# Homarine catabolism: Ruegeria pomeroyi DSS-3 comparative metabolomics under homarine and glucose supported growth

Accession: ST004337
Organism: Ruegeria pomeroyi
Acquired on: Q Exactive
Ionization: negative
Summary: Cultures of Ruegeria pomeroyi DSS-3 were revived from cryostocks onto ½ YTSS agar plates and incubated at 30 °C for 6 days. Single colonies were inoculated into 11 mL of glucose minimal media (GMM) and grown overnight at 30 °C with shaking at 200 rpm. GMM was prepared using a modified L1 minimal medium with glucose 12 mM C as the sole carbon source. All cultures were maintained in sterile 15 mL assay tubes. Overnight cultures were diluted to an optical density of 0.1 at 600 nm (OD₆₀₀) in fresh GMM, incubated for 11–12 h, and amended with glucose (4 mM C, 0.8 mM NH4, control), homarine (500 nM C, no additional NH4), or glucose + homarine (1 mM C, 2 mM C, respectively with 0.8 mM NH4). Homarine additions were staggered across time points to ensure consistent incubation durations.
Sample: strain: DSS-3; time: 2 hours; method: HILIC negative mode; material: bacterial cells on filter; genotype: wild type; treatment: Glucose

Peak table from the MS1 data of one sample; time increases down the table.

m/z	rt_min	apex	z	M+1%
381.0212	1.30	5.5e4	-	-
82.9597	1.30	3.7e4	-	-
445.0676	1.30	3.7e4	-	-
301.0480	1.31	2.9e5	1	12
417.0223	1.33	2.0e5	1	18
72.9919	1.33	4.6e4	-	-
567.2290	1.34	2.2e5	-	-
287.0326	1.34	1.2e5	-	-
197.1542	1.34	5.4e4	-	-
76.0109	1.34	5.1e4	-	-
146.0237	1.34	4.4e4	-	-
107.0369	1.34	3.9e4	-	-
95.9749	1.34	3.7e4	-	-
309.1709	1.34	3.3e4	-	-
359.1499	1.36	3.6e4	-	-
353.0099	1.37	2.4e5	-	-
293.1758	1.37	2.3e5	1	19
241.1443	1.37	8.6e4	-	-
248.0799	1.37	7.0e4	-	-
168.9886	1.37	4.9e4	-	-
363.2388	1.37	4.7e4	-	-
61.0268	1.37	3.9e4	-	-
349.2020	1.37	3.4e4	-	-
237.0352	1.39	1.9e5	-	-
423.2963	1.39	1.0e5	-	-
273.0027	1.39	8.9e4	-	-
381.0556	1.39	5.1e4	-	-
387.1691	1.39	4.0e4	-	-
224.0560	1.40	7.2e4	-	-
118.9258	1.40	3.6e4	-	-
401.0877	1.42	1.2e5	-	-
207.0658	1.42	4.7e4	-	-
199.1698	1.44	1.3e5	-	-
149.0460	1.44	5.0e4	-	-
329.1277	1.44	5.0e4	-	-
193.1073	1.44	4.9e4	-	-
319.1032	1.44	4.4e4	-	-
185.1540	1.44	4.4e4	-	-
329.1764	1.44	3.8e4	-	-
317.0427	1.44	3.7e4	-	-
171.1382	1.45	1.5e5	-	-
609.2398	1.45	4.8e4	-	-
241.0716	1.45	4.3e4	-	-
226.9521	1.45	3.3e4	-	-
187.1333	1.47	4.2e4	-	-
539.2341	1.47	4.1e4	-	-
162.9815	1.48	8.6e4	-	-
173.1175	1.48	6.0e4	-	-
313.1446	1.48	5.8e4	-	-
135.9700	1.48	4.3e4	-	-
283.6297	1.48	3.6e4	-	-
118.9914	1.48	3.6e4	-	-
365.2543	1.50	9.4e4	-	-
213.1491	1.50	3.7e4	-	-
253.1443	1.51	5.2e4	-	-
221.0814	1.53	6.2e4	-	-
115.0057	1.53	4.4e4	-	-
267.1240	1.53	3.7e4	-	-
345.1708	1.53	3.5e4	-	-
288.9974	1.54	1.6e5	-	-
211.1333	1.54	3.8e4	-	-
211.2770	1.54	3.5e4	-	-
199.1334	1.56	1.0e5	-	-
177.0913	1.56	4.5e4	-	-
214.0800	1.57	1.5e5	-	-
69.0082	1.57	9.3e4	-	-
123.0189	1.57	4.8e4	-	-
319.1397	1.59	1.9e5	-	-
271.0858	1.59	5.6e4	-	-
61.0040	1.59	5.4e4	-	-
161.0459	1.60	5.8e4	-	-
199.0972	1.60	4.1e4	-	-
343.1552	1.60	3.9e4	-	-
171.0667	1.62	1.2e5	-	-
185.1176	1.62	7.6e4	-	-
197.0814	1.62	6.7e4	-	-
179.0342	1.62	6.7e4	-	-
173.0224	1.62	5.1e4	-	-
307.2125	1.62	4.6e4	-	-
190.0728	1.62	4.0e4	-	-
94.0286	1.62	3.7e4	-	-
99.0552	1.62	3.7e4	-	-
503.1444	1.62	3.3e4	-	-
121.0508	1.63	3.0e5	-	-
136.0506	1.63	2.1e5	-	-
124.0505	1.63	2.0e5	-	-
163.0616	1.63	2.0e5	-	-
105.0446	1.63	1.9e5	-	-
133.0509	1.63	1.8e5	-	-
123.0552	1.63	1.6e5	-	-
147.0667	1.63	1.4e5	-	-
135.0666	1.63	1.2e5	-	-
175.0618	1.63	9.7e4	-	-
177.0774	1.63	9.6e4	-	-
189.0776	1.63	8.5e4	-	-
165.0401	1.63	8.4e4	-	-
108.0555	1.63	8.0e4	-	-
72.9919	1.63	7.4e4	-	-
134.0713	1.63	7.2e4	-	-
76.0109	1.63	5.6e4	-	-
200.0936	1.63	5.0e4	-	-
221.1180	1.63	4.5e4	-	-
157.0112	1.63	3.8e4	-	-
160.0506	1.63	3.7e4	-	-
122.0349	1.65	1.4e5	-	-
117.0910	1.65	6.3e4	-	-
126.0298	1.65	4.6e4	-	-
138.0298	1.65	4.5e4	-	-
165.0773	1.65	4.4e4	-	-
95.9748	1.65	4.1e4	-	-
123.9009	1.65	4.1e4	-	-
78.9657	1.65	4.0e4	-	-
305.1968	1.65	4.0e4	-	-
174.0776	1.65	3.8e4	-	-
193.0136	1.65	3.3e4	-	-
67.0289	1.66	7.1e4	-	-
165.0187	1.66	5.9e4	-	-
119.0603	1.66	4.4e4	-	-
152.0456	1.66	4.1e4	-	-
206.1625	1.66	4.1e4	-	-
226.9460	1.66	3.3e4	-	-
92.0242	1.68	2.8e5	-	-
131.0353	1.68	1.4e5	-	-
138.0663	1.68	1.2e5	-	-
159.0667	1.68	1.2e5	-	-
76.9868	1.68	1.1e5	-	-
159.0065	1.68	7.6e4	-	-
61.0167	1.70	1.3e5	-	-
87.0188	1.70	5.8e4	-	-
116.0243	1.70	5.6e4	-	-
214.9684	1.70	4.8e4	-	-
225.0072	1.70	4.3e4	-	-
242.1760	1.71	7.0e4	-	-
333.1192	1.73	5.7e4	-	-
171.1018	1.74	1.9e5	-	-
145.0860	1.74	5.2e4	-	-
61.0263	1.74	4.0e4	-	-
185.0271	1.77	7.6e4	-	-
84.0272	1.77	5.0e4	-	-
329.1242	1.77	4.3e4	-	-
112.9844	1.81	2.1e5	-	-
207.0116	1.81	5.7e4	-	-
227.0920	1.82	8.9e4	-	-
182.0451	1.82	8.0e4	-	-
285.2707	1.82	4.2e4	-	-
206.0464	1.82	4.0e4	-	-
80.9156	1.82	3.8e4	-	-
381.0891	1.82	3.8e4	-	-
250.1446	1.82	3.7e4	-	-
133.0396	1.82	3.4e4	-	-
155.0704	1.84	4.9e4	-	-
68.9945	1.84	4.2e4	-	-
114.9351	1.84	4.1e4	-	-
217.0419	1.85	7.1e4	-	-
169.0134	1.85	6.9e4	-	-
226.9400	1.85	4.5e4	-	-
152.0343	1.85	3.9e4	-	-
135.0554	1.85	3.6e4	-	-
78.9177	1.85	3.4e4	-	-
159.0838	1.87	3.2e5	-	-
78.9657	1.87	4.5e4	-	-
187.1333	1.87	4.1e4	-	-
375.1299	1.87	4.0e4	-	-
182.1542	1.87	3.8e4	-	-
255.0874	1.88	9.1e4	-	-
296.1420	1.88	7.0e4	-	-
218.9964	1.88	5.9e4	-	-
89.0133	1.88	3.4e4	-	-
235.9533	1.90	3.5e4	-	-
61.0169	1.92	1.1e5	-	-
95.9789	1.93	2.7e5	-	-
183.1019	1.93	1.7e5	-	-
199.0064	1.93	1.5e5	-	-
224.9846	1.95	3.2e5	-	-
129.0546	1.95	7.6e4	-	-
168.0293	1.95	4.1e4	-	-
474.2857	1.95	3.9e4	-	-
339.1998	1.95	3.8e4	-	-
135.0440	1.95	3.7e4	-	-
241.2170	1.95	3.6e4	-	-
202.0728	1.95	3.6e4	-	-
66.0085	1.96	1.3e5	-	-
137.0234	1.96	7.7e4	-	-
305.1241	1.96	7.0e4	-	-
121.0396	1.96	5.8e4	-	-
163.0392	1.96	5.3e4	-	-
215.0920	1.96	5.0e4	-	-
180.0328	1.98	8.7e4	-	-
187.0607	1.98	8.5e4	-	-
157.0861	1.98	8.0e4	-	-
159.1017	1.98	6.3e4	-	-
140.0454	1.98	4.0e4	-	-
138.0186	2.00	3.3e5	-	-
61.0095	2.00	4.0e4	-	-
171.0113	2.01	2.3e5	-	-
150.0823	2.01	5.4e4	-	-
215.0557	2.01	4.0e4	-	-
119.0239	2.01	3.6e4	-	-
148.0696	2.03	1.1e5	-	-
169.0658	2.03	1.0e5	-	-
